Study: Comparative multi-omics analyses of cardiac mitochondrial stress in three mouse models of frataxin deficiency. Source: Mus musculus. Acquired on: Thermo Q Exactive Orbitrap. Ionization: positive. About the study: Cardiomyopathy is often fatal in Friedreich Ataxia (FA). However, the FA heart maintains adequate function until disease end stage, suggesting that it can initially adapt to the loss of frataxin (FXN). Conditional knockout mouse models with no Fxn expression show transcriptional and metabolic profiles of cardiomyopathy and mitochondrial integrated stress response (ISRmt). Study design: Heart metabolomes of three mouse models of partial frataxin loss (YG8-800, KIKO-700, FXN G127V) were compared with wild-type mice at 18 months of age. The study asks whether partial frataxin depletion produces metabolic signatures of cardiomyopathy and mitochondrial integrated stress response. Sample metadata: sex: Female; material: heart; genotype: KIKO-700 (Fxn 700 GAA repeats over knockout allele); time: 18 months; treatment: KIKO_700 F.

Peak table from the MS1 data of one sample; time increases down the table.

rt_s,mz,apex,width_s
5,139.988,4.5e4,32
6,181.014,1.3e5,52
17,268.998,1.8e5,11
17,128.953,7.3e4,17
26,146.118,1.9e5,33
29,114.072,3.6e4,82
32,140.071,3.4e4,113
39,315.178,3.0e4,28
51,186.995,2.0e5,12
64,250.903,3.6e4,82
66,281.971,6.3e4,100
70,83.062,7.5e4,7
75,366.948,3.9e4,89
75,83.063,3.4e4,12
76,190.020,2.9e4,92
78,114.062,5.0e4,32
79,136.048,1.5e5,51
79,74.071,8.2e4,20
79,393.298,6.8e4,48
79,152.022,5.5e4,38
79,273.167,5.1e4,35
79,120.966,2.8e4,80
84,114.062,5.1e4,80
91,268.998,2.1e5,39
91,202.969,2.8e4,85
96,114.063,3.7e4,5
99,165.925,5.3e4,70
106,351.001,4.9e4,55
107,708.512,1.3e5,8
107,721.507,7.7e4,7
107,81.046,2.9e4,21
108,680.481,1.8e5,8
108,663.454,1.3e5,8
108,582.208,4.6e4,6
108,850.251,3.2e4,8
110,848.631,3.4e5,9
110,654.332,1.9e5,10
110,906.673,1.8e5,8
110,462.353,1.4e5,8
110,628.195,1.4e5,10
110,491.374,8.3e4,8
110,702.214,7.9e4,10
110,759.223,5.2e4,17
110,83.063,4.5e4,5
110,776.232,4.5e4,10
110,559.517,4.1e4,9
110,587.548,3.7e4,6
110,223.064,3.6e4,14
110,637.305,3.0e4,6
111,449.348,3.9e5,14
111,674.505,3.8e5,11
111,790.589,3.6e5,9
111,732.547,3.4e5,9
111,537.535,2.5e5,13
111,565.567,2.1e5,13
111,554.176,1.5e5,11
111,610.625,1.3e5,13
111,540.411,1.2e5,11
111,536.166,1.0e5,11
111,610.184,9.5e4,11
111,684.203,8.7e4,10
111,371.101,7.1e4,11
111,463.131,6.1e4,14
111,758.222,6.0e4,24
111,964.715,5.9e4,8
111,114.063,5.3e4,57
111,669.422,5.3e4,8
111,623.620,5.2e4,9
111,691.435,5.1e4,9
111,556.405,4.7e4,9
111,600.432,3.6e4,8
111,598.453,3.5e4,6
112,434.313,4.0e5,14
112,398.241,2.2e5,14
112,482.369,1.9e5,11
112,582.593,1.5e5,11
112,484.348,8.9e4,11
112,480.157,8.8e4,11
112,796.571,8.4e4,11
112,393.265,7.5e4,14
112,542.390,6.9e4,10
112,396.104,6.9e4,19
112,713.448,6.6e4,6
112,595.588,6.3e4,10
112,593.598,5.9e4,13
112,647.409,5.5e4,8
112,735.461,4.1e4,6
112,369.085,3.9e4,13
112,757.475,3.7e4,6
112,614.447,3.6e4,5
112,603.383,3.4e4,8
112,297.082,2.8e4,10
112,576.411,2.8e4,6
112,140.002,2.7e4,41
113,392.254,7.5e4,11
113,414.215,7.1e4,14
113,426.305,4.3e4,9
113,625.396,3.5e4,10
113,437.312,3.4e4,8
113,437.193,3.3e4,15
115,768.538,3.5e5,11
115,424.327,1.6e5,14
115,498.364,1.4e5,13
115,563.377,1.1e5,14
115,505.411,5.1e4,19
115,409.281,5.0e4,14
115,544.406,3.8e4,11
115,325.201,3.3e4,9
115,412.290,3.2e4,10
116,415.211,4.0e5,11
116,311.126,3.6e5,15
116,352.153,3.0e5,14
116,599.264,1.3e5,13
116,473.265,1.2e5,14
116,594.308,8.5e4,11
116,445.246,8.1e4,10
116,751.511,5.2e4,10
116,622.340,3.5e4,8
116,470.333,3.3e4,9
117,440.322,2.8e5,13
117,387.193,2.5e5,13
117,432.251,1.9e5,10
117,463.266,1.7e5,13
117,404.220,1.2e5,9
117,584.397,1.2e5,7
117,366.285,1.2e5,14
117,528.411,1.1e5,14
117,521.309,1.0e5,13
117,483.353,9.4e4,11
117,327.100,9.0e4,13
117,589.353,7.2e4,9
117,773.493,4.6e4,15
117,567.371,4.4e4,6
117,284.972,3.8e4,52
117,449.324,3.6e4,15
117,572.326,3.3e4,7
117,463.364,3.0e4,10
117,586.453,2.9e4,8
117,450.269,2.8e4,10
118,470.369,2.5e5,13
118,404.207,2.2e5,13
118,760.461,1.7e5,16
118,445.233,9.4e4,9
118,512.986,7.5e4,14
118,383.269,6.8e4,9
118,486.364,6.7e4,14
118,301.215,6.5e4,7
118,826.498,4.8e4,13
118,586.362,4.4e4,13
118,472.348,4.4e4,8
118,190.107,3.1e4,8
120,382.280,3.7e5,11
120,387.180,2.0e5,13
120,291.216,1.1e5,11
120,334.202,1.0e5,14
120,527.995,9.6e4,10
120,465.788,7.7e4,18
120,571.687,6.4e4,10
120,804.488,6.2e4,14
120,289.237,5.1e4,10
120,293.196,4.8e4,13
120,509.312,4.8e4,14
120,354.249,3.4e4,11
121,716.435,4.1e5,15
121,694.924,3.2e5,18
121,306.264,3.2e5,13
121,738.448,2.5e5,16
121,308.243,1.9e5,13
121,629.386,1.6e5,19
121,405.224,1.2e5,14
121,557.012,8.5e4,9
121,428.322,8.0e4,15
121,542.337,7.9e4,15
121,868.511,7.1e4,18
121,387.235,6.2e4,13
121,498.310,4.9e4,10
121,195.138,4.7e4,10
121,467.301,4.6e4,11
121,445.289,4.4e4,10
121,391.256,4.4e4,9
121,531.325,3.9e4,5
122,782.474,1.3e5,15
122,401.764,4.1e4,14
122,230.175,3.3e4,15
123,412.327,4.1e5,13
123,324.238,3.0e5,11
123,465.286,1.5e5,15
123,527.661,9.9e4,15
123,329.193,6.5e4,13
123,235.154,5.9e4,11
123,352.269,5.7e4,11
123,278.160,5.7e4,13
123,458.332,3.9e4,11
123,219.187,3.7e4,8
123,244.227,3.6e4,5
123,328.158,3.6e4,9
123,83.056,3.1e4,11
123,296.207,3.1e4,8
125,421.259,3.2e5,17
125,824.485,1.3e5,19
125,310.222,7.0e4,14
125,370.280,5.7e4,11
125,414.306,5.5e4,9
125,266.160,5.3e4,5
125,912.536,4.1e4,9
125,444.317,3.8e4,8
125,231.159,3.4e4,5
125,504.301,3.4e4,6
125,250.201,2.9e4,5
126,399.246,3.4e5,17
126,377.233,2.2e5,17
126,443.273,2.1e5,18
126,249.170,1.9e5,9
126,233.175,1.2e5,13
126,740.464,1.1e5,13
126,379.249,1.1e5,14
126,228.196,9.6e4,15
126,466.175,9.1e4,13
126,487.299,8.2e4,18
126,423.275,7.6e4,17
126,629.887,6.1e4,17
126,249.133,5.8e4,9
126,673.913,5.7e4,20
126,240.181,5.6e4,14
126,534.349,4.6e4,11
126,313.199,3.4e4,11
127,518.318,3.1e5,18
127,780.459,2.4e5,17
127,239.089,1.5e5,9
127,266.196,1.1e5,11
127,416.249,9.8e4,9
127,401.262,9.3e4,15
127,271.152,7.3e4,10
127,294.227,7.3e4,18
127,207.159,7.0e4,10
127,347.183,7.0e4,9
127,219.123,4.8e4,6
127,261.133,4.8e4,9
127,490.322,4.8e4,13
127,356.264,4.7e4,12
127,433.005,4.2e4,52
127,295.211,4.0e4,5
127,218.154,2.8e4,9
129,217.107,3.4e5,10
129,696.438,2.3e5,14
129,328.196,1.7e5,9
129,234.134,1.7e5,10
129,372.222,1.6e5,9
129,175.133,1.3e5,10
129,496.806,1.1e5,19
129,653.335,1.1e5,14
129,289.141,8.8e4,8
129,400.290,8.2e4,11
129,173.081,7.7e4,13
129,697.361,7.0e4,13
129,84.057,6.4e4,67
129,236.149,5.8e4,9
129,386.275,5.8e4,12
129,446.296,5.8e4,14
129,113.060,5.5e4,11
129,158.118,5.4e4,23
129,613.341,4.4e4,10
129,741.388,4.3e4,12
129,869.514,3.6e4,10
129,112.076,3.5e4,80
129,312.238,3.2e4,18
129,202.144,3.2e4,6
130,117.091,8.4e4,18
130,377.735,7.7e4,15
130,569.314,5.9e4,13
130,252.181,3.5e4,10
131,284.170,1.6e5,9
131,474.292,1.1e5,22
131,563.347,9.5e4,20
131,342.248,6.7e4,13
131,325.222,6.3e4,10
131,676.411,5.7e4,17
131,267.144,5.3e4,8
131,592.391,4.6e4,10
131,784.489,4.3e4,15
131,302.232,4.2e4,8
131,335.217,4.2e4,9
131,282.191,3.6e4,9
131,281.196,3.4e4,5
131,115.075,3.3e4,14
131,669.309,3.3e4,12
131,304.248,3.2e4,12
132,496.304,1.8e5,21
132,191.128,1.5e5,8
132,609.309,1.0e5,14
132,208.154,9.6e4,8
132,632.385,9.0e4,12
132,548.364,7.6e4,13
132,312.202,6.8e4,6
132,402.270,5.8e4,13
132,585.288,4.3e4,9
132,298.222,4.1e4,18
132,720.438,3.7e4,12
132,338.199,3.4e4,6
134,232.191,1.1e5,10
134,223.118,8.9e4,9
134,588.359,8.7e4,14
134,270.191,5.7e4,18
134,237.170,5.4e4,9
134,347.204,4.3e4,12
134,299.161,4.2e4,8
134,410.275,3.6e4,10
134,164.136,3.3e4,167
135,240.144,1.0e5,8
135,268.175,9.1e4,8
135,190.123,8.9e4,13
135,452.277,5.1e4,25
135,546.353,4.8e4,17
135,229.191,4.0e4,8
135,581.257,3.7e4,8
135,162.076,3.3e4,6
135,625.283,3.1e4,6
135,130.061,3.1e4,173
136,481.262,1.6e5,12
136,521.257,1.3e5,13
136,504.338,1.2e5,12
136,565.283,1.2e5,13
136,544.333,1.2e5,13
136,525.288,1.0e5,13
136,358.243,8.8e4,12
136,497.236,7.7e4,10
136,541.262,5.8e4,12
136,526.377,4.2e4,22
136,313.181,4.1e4,8
136,267.180,4.1e4,14
136,430.265,3.4e4,8
136,610.184,3.3e4,177
138,437.236,2.4e5,10
138,460.311,1.8e5,12
138,453.210,1.6e5,8
138,500.307,1.2e5,12
138,415.254,8.4e4,12
138,196.118,6.5e4,8
138,179.091,6.1e4,8
138,226.165,3.9e4,5
138,196.170,3.9e4,8
139,215.125,3.7e5,9
139,496.340,3.2e5,24
139,314.217,6.8e4,12
139,246.153,5.1e4,9
139,192.138,4.6e4,35
140,210.170,3.7e5,9
140,393.209,2.6e5,10
140,416.285,2.5e5,10
140,371.227,2.0e5,10
140,238.201,1.8e5,8
140,409.183,1.2e5,10
140,477.231,9.6e4,12
140,223.154,6.6e4,12
140,411.222,5.0e4,10
140,162.128,3.1e4,9
140,455.248,3.0e4,9
141,428.249,3.1e5,13
141,456.280,9.9e4,13
141,230.248,5.9e4,13
141,135.102,4.5e4,11
141,482.324,3.9e4,21
141,200.092,3.0e4,14
141,214.144,2.7e4,18
143,176.107,2.4e5,12
143,433.205,7.1e4,13
144,372.259,3.6e5,11
144,349.183,3.2e5,11
144,156.138,7.4e4,22
144,253.165,5.1e4,9
144,148.112,3.6e4,12
144,352.233,2.9e4,11
145,178.123,1.3e5,17
145,365.157,1.1e5,11
145,289.162,4.0e4,13
145,208.133,3.7e4,18
145,232.154,3.1e4,20
145,174.076,2.9e4,73
147,322.056,2.3e5,12
147,100.112,1.7e5,29
147,370.295,1.2e5,18
147,172.133,5.0e4,27
147,344.039,3.3e4,8
148,368.280,1.3e5,16
148,384.223,1.2e5,12
148,187.144,9.6e4,11
148,412.254,9.5e4,8
148,321.131,8.7e4,8
148,367.196,6.2e4,12
148,389.178,4.3e4,9
148,262.111,3.7e4,8
149,162.091,3.5e5,9
149,344.279,3.1e5,16
149,209.138,1.1e5,9
149,199.144,7.3e4,12
149,462.291,5.3e4,11
149,254.196,4.2e4,9
149,231.120,3.8e4,8
149,348.326,3.5e4,24
149,179.128,3.3e4,8
